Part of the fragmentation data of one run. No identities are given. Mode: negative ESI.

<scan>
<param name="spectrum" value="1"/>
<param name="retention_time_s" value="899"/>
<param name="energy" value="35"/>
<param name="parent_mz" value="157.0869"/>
<productMz>59.014</productMz>
<intensity>100.0</intensity>
</scan>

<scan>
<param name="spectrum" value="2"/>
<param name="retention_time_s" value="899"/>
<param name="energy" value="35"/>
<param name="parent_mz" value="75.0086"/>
<productMz>53.083 53.107 56.029 71.957 72.038 75.008</productMz>
<intensity>47.5 65.4 48.5 51.3 51.7 100.0</intensity>
</scan>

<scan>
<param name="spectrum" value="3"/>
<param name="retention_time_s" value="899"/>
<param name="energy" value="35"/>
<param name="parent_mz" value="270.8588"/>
<productMz>54.837 59.013 71.196 86.437 87.112 113.662 117.684 125.313 132.759 155.567 249.346 262.309</productMz>
<intensity>70.8 100.0 67.5 90.5 77.3 83.4 86.9 82.3 85.5 80.9 77.8 73.4</intensity>
</scan>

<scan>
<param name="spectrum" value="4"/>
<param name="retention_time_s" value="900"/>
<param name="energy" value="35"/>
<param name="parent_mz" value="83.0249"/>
<productMz>50.424 60.374 60.917 83.025</productMz>
<intensity>70.2 66.8 64.6 100.0</intensity>
</scan>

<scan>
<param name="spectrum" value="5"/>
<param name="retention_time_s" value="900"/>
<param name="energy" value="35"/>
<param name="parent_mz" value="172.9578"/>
<productMz>53.369 60.378 69.031 71.574 76.015 84.575 154.946</productMz>
<intensity>41.4 43.6 48.7 57.5 51.1 44.0 100.0</intensity>
</scan>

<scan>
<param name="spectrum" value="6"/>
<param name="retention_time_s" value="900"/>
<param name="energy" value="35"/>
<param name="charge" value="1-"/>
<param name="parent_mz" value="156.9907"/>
<productMz>59.014</productMz>
<intensity>100.0</intensity>
</scan>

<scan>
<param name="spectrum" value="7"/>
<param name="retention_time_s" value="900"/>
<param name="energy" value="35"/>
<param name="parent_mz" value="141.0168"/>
<productMz>59.013</productMz>
<intensity>100.0</intensity>
</scan>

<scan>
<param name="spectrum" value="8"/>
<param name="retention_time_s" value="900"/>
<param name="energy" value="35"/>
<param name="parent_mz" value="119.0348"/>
<productMz>59.014</productMz>
<intensity>100.0</intensity>
</scan>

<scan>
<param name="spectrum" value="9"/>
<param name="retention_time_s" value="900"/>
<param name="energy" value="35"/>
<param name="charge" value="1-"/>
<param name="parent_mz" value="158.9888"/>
<productMz>59.014 61.018</productMz>
<intensity>100.0 4.9</intensity>
</scan>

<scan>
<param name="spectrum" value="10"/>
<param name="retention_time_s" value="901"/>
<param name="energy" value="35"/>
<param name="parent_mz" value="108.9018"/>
<productMz>50.954 51.022 62.007 66.080</productMz>
<intensity>77.7 100.0 93.7 88.8</intensity>
</scan>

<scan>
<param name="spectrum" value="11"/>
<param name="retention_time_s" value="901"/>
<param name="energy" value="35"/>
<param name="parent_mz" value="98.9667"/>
<productMz>59.013 60.993 63.002 73.522</productMz>
<intensity>29.8 100.0 25.9 22.5</intensity>
</scan>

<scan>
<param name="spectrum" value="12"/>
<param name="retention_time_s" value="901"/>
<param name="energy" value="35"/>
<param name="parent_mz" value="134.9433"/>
<productMz>59.013 84.887 117.028 119.007</productMz>
<intensity>100.0 32.7 31.9 33.6</intensity>
</scan>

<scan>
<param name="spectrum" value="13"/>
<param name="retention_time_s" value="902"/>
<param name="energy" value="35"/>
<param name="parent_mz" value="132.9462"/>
<productMz>54.069 59.013 115.003 117.024</productMz>
<intensity>16.8 100.0 17.2 15.0</intensity>
</scan>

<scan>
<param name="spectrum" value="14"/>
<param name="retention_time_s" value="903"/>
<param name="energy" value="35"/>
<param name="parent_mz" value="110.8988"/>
<productMz>55.383 60.189 62.915 66.165 67.497 82.343 103.559</productMz>
<intensity>78.4 97.1 100.0 86.2 81.4 81.8 78.7</intensity>
</scan>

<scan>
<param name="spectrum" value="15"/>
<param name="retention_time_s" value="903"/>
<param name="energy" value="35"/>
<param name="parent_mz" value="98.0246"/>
<productMz>56.171 60.333 61.755 64.876 65.916 66.701 73.884 90.299 98.024</productMz>
<intensity>80.9 98.4 77.1 77.1 84.0 86.4 88.0 80.3 100.0</intensity>
</scan>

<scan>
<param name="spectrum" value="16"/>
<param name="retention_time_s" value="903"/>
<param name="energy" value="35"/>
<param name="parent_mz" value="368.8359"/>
<productMz>54.489 55.386 58.144 61.863 77.597 80.978 102.592 105.660 127.788 137.318 150.007 162.596 254.618 350.243</productMz>
<intensity>74.4 88.0 80.5 85.8 88.3 91.8 80.6 88.2 83.0 80.6 100.0 89.8 93.3 88.9</intensity>
</scan>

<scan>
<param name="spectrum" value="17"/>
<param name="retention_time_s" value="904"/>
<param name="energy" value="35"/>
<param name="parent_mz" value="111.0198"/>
<productMz>61.109 69.369 85.273 85.339 108.731 111.019</productMz>
<intensity>43.8 44.6 45.2 40.0 42.6 100.0</intensity>
</scan>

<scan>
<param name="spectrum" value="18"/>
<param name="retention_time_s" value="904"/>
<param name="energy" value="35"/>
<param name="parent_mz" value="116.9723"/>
<productMz>59.013 68.277 73.029 76.038 93.789 111.682</productMz>
<intensity>100.0 41.3 70.5 39.2 43.8 49.2</intensity>
</scan>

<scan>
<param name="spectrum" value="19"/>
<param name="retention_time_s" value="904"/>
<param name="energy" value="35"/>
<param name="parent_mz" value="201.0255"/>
<productMz>59.014 64.096 65.887 155.135</productMz>
<intensity>100.0 7.9 7.1 8.5</intensity>
</scan>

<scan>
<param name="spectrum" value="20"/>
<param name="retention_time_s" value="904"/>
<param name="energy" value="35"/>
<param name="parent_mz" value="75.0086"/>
<productMz>51.259 54.786 66.329 75.008</productMz>
<intensity>49.8 63.0 52.9 100.0</intensity>
</scan>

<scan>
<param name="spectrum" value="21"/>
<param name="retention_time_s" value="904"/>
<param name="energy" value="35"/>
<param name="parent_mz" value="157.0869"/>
<productMz>59.014</productMz>
<intensity>100.0</intensity>
</scan>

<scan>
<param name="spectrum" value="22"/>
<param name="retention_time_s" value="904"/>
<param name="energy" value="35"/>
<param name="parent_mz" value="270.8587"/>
<productMz>59.013 148.100 155.115 221.198 229.754 241.187</productMz>
<intensity>100.0 44.9 50.0 46.7 46.3 52.7</intensity>
</scan>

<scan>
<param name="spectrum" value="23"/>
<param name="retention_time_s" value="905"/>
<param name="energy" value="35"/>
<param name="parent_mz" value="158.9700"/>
<productMz>59.013 61.018</productMz>
<intensity>100.0 4.6</intensity>
</scan>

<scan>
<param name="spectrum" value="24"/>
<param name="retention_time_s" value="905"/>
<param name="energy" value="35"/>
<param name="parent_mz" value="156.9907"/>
<productMz>59.013</productMz>
<intensity>100.0</intensity>
</scan>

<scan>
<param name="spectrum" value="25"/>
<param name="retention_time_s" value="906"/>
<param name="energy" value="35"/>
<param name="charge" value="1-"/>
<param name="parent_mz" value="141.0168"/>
<productMz>59.013</productMz>
<intensity>100.0</intensity>
</scan>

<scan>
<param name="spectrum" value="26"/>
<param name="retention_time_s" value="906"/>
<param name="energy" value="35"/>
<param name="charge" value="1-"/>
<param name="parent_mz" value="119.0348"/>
<productMz>59.014</productMz>
<intensity>100.0</intensity>
</scan>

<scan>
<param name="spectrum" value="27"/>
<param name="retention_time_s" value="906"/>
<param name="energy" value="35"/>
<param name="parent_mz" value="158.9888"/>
<productMz>59.013 61.018</productMz>
<intensity>100.0 5.4</intensity>
</scan>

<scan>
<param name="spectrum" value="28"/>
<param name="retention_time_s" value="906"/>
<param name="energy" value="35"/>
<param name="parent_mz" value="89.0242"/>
<productMz>84.016 86.614 87.003 89.024</productMz>
<intensity>40.0 34.0 38.0 100.0</intensity>
</scan>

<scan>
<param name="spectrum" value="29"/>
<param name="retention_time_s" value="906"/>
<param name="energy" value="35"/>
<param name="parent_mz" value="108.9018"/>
<productMz>63.292 67.030 88.528 102.040</productMz>
<intensity>80.0 89.2 92.7 100.0</intensity>
</scan>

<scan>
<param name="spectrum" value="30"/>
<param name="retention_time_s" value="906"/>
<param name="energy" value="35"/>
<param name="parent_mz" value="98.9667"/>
<productMz>59.013 60.993 63.078 74.981 81.010 84.989</productMz>
<intensity>49.4 100.0 24.1 21.9 22.0 21.2</intensity>
</scan>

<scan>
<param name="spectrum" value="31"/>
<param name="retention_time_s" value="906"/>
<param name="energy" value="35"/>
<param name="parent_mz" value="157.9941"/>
<productMz>59.013 60.017</productMz>
<intensity>100.0 27.5</intensity>
</scan>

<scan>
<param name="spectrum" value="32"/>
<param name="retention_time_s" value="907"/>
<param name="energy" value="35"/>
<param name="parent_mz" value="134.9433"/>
<productMz>55.564 59.013 69.000 76.239 103.166</productMz>
<intensity>44.0 100.0 43.9 37.6 41.1</intensity>
</scan>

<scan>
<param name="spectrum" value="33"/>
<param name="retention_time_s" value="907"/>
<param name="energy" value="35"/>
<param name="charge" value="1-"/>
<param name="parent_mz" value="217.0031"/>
<productMz>59.013 61.595 65.560 67.660 68.730 68.975 127.713 145.282 174.992 203.382</productMz>
<intensity>100.0 4.1 4.4 4.5 4.5 4.8 4.6 5.6 22.8 4.6</intensity>
</scan>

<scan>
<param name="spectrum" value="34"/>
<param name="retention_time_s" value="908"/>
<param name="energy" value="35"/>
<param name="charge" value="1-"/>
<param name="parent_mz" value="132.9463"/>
<productMz>59.014 65.688 73.566 84.388 87.718 99.352 106.074 106.718 116.678 123.963</productMz>
<intensity>100.0 21.7 20.2 20.8 18.9 19.8 19.9 20.7 21.0 25.0</intensity>
</scan>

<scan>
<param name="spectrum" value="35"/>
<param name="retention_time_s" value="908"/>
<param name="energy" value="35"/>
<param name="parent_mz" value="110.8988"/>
<productMz>52.423 53.253 70.372 73.985</productMz>
<intensity>91.0 92.2 97.3 100.0</intensity>
</scan>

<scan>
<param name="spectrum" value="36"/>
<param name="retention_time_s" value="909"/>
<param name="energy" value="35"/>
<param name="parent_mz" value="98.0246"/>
<productMz>50.907 61.992 68.932 74.088</productMz>
<intensity>100.0 85.8 91.8 86.5</intensity>
</scan>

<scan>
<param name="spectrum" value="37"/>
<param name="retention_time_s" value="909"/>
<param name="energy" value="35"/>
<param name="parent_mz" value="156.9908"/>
<productMz>59.014</productMz>
<intensity>100.0</intensity>
</scan>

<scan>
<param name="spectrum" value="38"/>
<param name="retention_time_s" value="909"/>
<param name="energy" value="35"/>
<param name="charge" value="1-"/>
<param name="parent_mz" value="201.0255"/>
<productMz>59.013 77.879 80.951 153.167 162.836 169.036</productMz>
<intensity>100.0 8.1 7.7 7.0 7.7 8.1</intensity>
</scan>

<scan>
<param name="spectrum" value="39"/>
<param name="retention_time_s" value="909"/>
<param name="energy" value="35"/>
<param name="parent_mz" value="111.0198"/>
<productMz>50.957 100.089 100.455 111.019</productMz>
<intensity>34.5 35.3 43.1 100.0</intensity>
</scan>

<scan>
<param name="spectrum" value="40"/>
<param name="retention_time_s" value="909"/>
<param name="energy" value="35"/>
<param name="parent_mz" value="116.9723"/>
<productMz>50.973 59.013 73.029 75.008 78.067 86.985 108.059</productMz>
<intensity>45.1 100.0 67.8 34.4 30.1 32.2 32.4</intensity>
</scan>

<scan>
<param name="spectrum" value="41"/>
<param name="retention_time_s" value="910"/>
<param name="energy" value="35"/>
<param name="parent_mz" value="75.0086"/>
<productMz>53.093 62.919 67.854 75.008</productMz>
<intensity>46.1 41.5 40.7 100.0</intensity>
</scan>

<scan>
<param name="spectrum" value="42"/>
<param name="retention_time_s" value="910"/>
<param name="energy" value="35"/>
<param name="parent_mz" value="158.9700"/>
<productMz>59.014 61.018</productMz>
<intensity>100.0 4.7</intensity>
</scan>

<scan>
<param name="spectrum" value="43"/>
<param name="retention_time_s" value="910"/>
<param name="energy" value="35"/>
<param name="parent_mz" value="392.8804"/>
<productMz>59.013 64.908 156.991 168.037 196.008 331.735 348.382 356.703 360.399</productMz>
<intensity>100.0 23.7 42.3 23.5 28.6 29.7 28.1 28.8 31.1</intensity>
</scan>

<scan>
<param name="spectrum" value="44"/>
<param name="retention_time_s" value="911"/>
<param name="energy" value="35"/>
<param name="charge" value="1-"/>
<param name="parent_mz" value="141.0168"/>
<productMz>59.014</productMz>
<intensity>100.0</intensity>
</scan>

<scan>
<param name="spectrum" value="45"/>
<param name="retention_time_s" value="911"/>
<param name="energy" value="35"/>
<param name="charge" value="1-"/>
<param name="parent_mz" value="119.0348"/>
<productMz>59.014</productMz>
<intensity>100.0</intensity>
</scan>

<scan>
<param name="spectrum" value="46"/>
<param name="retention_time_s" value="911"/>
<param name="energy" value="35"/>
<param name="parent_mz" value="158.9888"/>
<productMz>59.014</productMz>
<intensity>100.0</intensity>
</scan>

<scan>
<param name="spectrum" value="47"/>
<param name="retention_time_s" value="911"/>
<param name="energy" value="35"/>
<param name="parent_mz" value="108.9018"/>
<productMz>53.167 55.230 56.511 105.217 106.189 107.068</productMz>
<intensity>84.5 96.7 79.2 100.0 95.0 98.4</intensity>
</scan>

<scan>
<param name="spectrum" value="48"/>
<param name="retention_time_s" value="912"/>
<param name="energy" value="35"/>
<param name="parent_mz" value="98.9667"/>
<productMz>57.066 57.642 60.993 63.354 64.117 82.396 90.529</productMz>
<intensity>24.4 27.4 100.0 29.2 26.0 29.5 31.6</intensity>
</scan>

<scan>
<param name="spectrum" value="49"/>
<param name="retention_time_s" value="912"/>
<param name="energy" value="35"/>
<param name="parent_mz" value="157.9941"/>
<productMz>59.013 60.017</productMz>
<intensity>100.0 26.8</intensity>
</scan>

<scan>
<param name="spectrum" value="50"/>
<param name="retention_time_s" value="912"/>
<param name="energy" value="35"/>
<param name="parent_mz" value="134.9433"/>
<productMz>59.014 104.913 129.980 132.050</productMz>
<intensity>100.0 41.0 39.1 41.7</intensity>
</scan>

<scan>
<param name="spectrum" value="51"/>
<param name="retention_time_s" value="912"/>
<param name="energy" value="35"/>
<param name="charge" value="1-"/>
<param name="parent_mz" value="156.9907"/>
<productMz>59.014</productMz>
<intensity>100.0</intensity>
</scan>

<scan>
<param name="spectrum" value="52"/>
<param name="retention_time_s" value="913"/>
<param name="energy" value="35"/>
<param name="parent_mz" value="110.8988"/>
<productMz>54.186 57.839 64.734 98.782</productMz>
<intensity>100.0 91.3 77.6 73.0</intensity>
</scan>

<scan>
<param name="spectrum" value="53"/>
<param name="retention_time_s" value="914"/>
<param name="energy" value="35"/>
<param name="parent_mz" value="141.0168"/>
<productMz>59.013</productMz>
<intensity>100.0</intensity>
</scan>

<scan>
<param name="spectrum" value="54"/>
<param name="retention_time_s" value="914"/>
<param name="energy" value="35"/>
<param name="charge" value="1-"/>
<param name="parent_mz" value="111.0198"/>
<productMz>55.063 58.934 63.943 106.004 111.019</productMz>
<intensity>38.3 36.9 40.5 42.3 100.0</intensity>
</scan>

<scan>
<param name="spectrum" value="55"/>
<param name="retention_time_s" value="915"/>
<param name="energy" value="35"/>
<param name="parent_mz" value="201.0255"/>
<productMz>56.039 59.014 59.994 72.952 127.118</productMz>
<intensity>7.4 100.0 8.1 7.6 9.6</intensity>
</scan>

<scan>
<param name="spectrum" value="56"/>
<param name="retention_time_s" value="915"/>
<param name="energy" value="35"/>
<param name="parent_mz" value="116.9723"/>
<productMz>50.992 59.013 60.897 89.873 98.084</productMz>
<intensity>21.6 100.0 20.0 25.5 24.3</intensity>
</scan>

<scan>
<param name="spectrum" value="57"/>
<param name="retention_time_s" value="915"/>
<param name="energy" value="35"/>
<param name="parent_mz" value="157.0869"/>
<productMz>59.014</productMz>
<intensity>100.0</intensity>
</scan>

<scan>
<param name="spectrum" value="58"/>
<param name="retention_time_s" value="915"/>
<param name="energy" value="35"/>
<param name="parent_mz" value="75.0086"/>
<productMz>51.296 55.336 57.705 75.008</productMz>
<intensity>36.7 35.3 41.4 100.0</intensity>
</scan>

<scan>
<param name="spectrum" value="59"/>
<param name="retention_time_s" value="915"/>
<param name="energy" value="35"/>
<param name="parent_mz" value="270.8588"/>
<productMz>59.013 73.952 108.112 112.874 144.033 156.989 157.964</productMz>
<intensity>100.0 99.3 95.8 83.8 92.8 95.4 82.9</intensity>
</scan>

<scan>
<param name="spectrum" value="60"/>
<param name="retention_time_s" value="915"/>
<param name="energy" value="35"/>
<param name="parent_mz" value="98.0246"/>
<productMz>53.405 60.993 71.905 75.074</productMz>
<intensity>100.0 77.0 83.8 85.9</intensity>
</scan>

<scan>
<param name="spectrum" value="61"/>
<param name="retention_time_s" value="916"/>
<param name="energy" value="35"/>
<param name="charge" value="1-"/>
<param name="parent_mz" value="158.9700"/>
<productMz>59.013 60.017 61.018</productMz>
<intensity>100.0 4.3 6.4</intensity>
</scan>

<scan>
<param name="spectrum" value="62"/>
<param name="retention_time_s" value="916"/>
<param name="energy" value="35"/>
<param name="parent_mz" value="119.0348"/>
<productMz>59.014</productMz>
<intensity>100.0</intensity>
</scan>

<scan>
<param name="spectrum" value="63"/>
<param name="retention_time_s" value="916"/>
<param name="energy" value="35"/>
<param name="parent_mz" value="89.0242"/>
<productMz>64.895 65.577 74.798 78.805 84.602 89.024</productMz>
<intensity>52.1 54.0 42.5 45.4 46.6 100.0</intensity>
</scan>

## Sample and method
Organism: Vibrio cholerae
Mass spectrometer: Thermo Fusion Orbitrap
Study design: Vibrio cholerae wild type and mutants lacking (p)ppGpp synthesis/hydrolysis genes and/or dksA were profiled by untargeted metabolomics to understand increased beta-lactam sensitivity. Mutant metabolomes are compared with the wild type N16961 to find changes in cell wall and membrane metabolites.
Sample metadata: method: hilic neg; material: bacterial cells; strain: N16961 background; factor: mutanat; sample source: Bacterial origin
Study: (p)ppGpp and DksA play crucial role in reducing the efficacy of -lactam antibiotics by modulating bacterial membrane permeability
